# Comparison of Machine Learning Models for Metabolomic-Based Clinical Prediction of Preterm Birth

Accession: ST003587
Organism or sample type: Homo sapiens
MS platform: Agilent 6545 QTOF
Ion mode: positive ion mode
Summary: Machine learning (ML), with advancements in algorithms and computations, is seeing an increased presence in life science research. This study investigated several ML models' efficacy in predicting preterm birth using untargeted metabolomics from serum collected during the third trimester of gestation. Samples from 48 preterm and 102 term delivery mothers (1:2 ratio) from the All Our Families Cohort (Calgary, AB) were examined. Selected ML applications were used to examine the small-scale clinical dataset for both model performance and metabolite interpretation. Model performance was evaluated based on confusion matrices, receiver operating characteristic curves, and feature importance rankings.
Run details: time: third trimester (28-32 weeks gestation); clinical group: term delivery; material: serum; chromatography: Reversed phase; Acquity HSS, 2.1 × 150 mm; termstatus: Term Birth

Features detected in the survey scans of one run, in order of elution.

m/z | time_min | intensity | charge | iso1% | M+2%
114.091 | 3.52 | 2.2e3 | - | - | -
464.234 | 3.52 | 1.5e3 | 1 | 26 | -
269.099 | 3.52 | 1.4e3 | 1 | 20 | -
237.109 | 3.52 | 8.9e2 | - | - | -
289.124 | 3.52 | 2.2e3 | 1 | 14 | -
197.128 | 3.53 | 1.5e3 | - | - | -
172.052 | 3.53 | 1.2e3 | - | - | -
498.266 | 3.53 | 6.4e2 | - | - | -
208.133 | 3.53 | 6.1e2 | - | - | -
185.115 | 3.54 | 7.3e2 | - | - | -
297.179 | 3.54 | 6.1e2 | - | - | -
237.159 | 3.54 | 3.5e3 | 1 | 17 | -
255.132 | 3.54 | 1.5e3 | - | - | -
178.084 | 3.54 | 1.4e3 | - | - | -
258.109 | 3.54 | 8.4e2 | - | - | -
173.107 | 3.55 | 3.8e3 | 1 | 10 | -
189.123 | 3.55 | 2.6e3 | 1 | 15 | -
102.091 | 3.55 | 1.6e3 | - | - | -
177.050 | 3.55 | 9.8e2 | - | - | -
445.240 | 3.55 | 4.5e3 | 1 | 23 | -
193.083 | 3.55 | 3.0e3 | - | - | -
115.075 | 3.55 | 1.4e3 | - | - | -
602.312 | 3.55 | 1.4e3 | 1 | 28 | -
257.095 | 3.55 | 1.1e3 | - | - | -
309.180 | 3.55 | 8.3e2 | - | - | -
199.156 | 3.55 | 6.5e2 | - | - | -
319.162 | 3.56 | 3.3e3 | - | - | -
253.154 | 3.56 | 1.0e3 | - | - | -
388.183 | 3.56 | 6.7e2 | - | - | -
128.070 | 3.56 | 6.0e2 | - | - | -
167.068 | 3.56 | 5.9e2 | - | - | -
337.172 | 3.56 | 1.7e3 | 1 | 23 | -
257.045 | 3.56 | 1.1e3 | - | - | -
242.138 | 3.56 | 6.9e2 | - | - | -
271.114 | 3.57 | 2.0e3 | - | - | -
410.226 | 3.57 | 1.6e3 | - | - | -
283.164 | 3.57 | 1.1e3 | - | - | -
203.044 | 3.57 | 6.1e2 | - | - | -
404.213 | 3.57 | 2.8e3 | 1 | 22 | -
189.013 | 3.57 | 8.8e2 | - | - | -
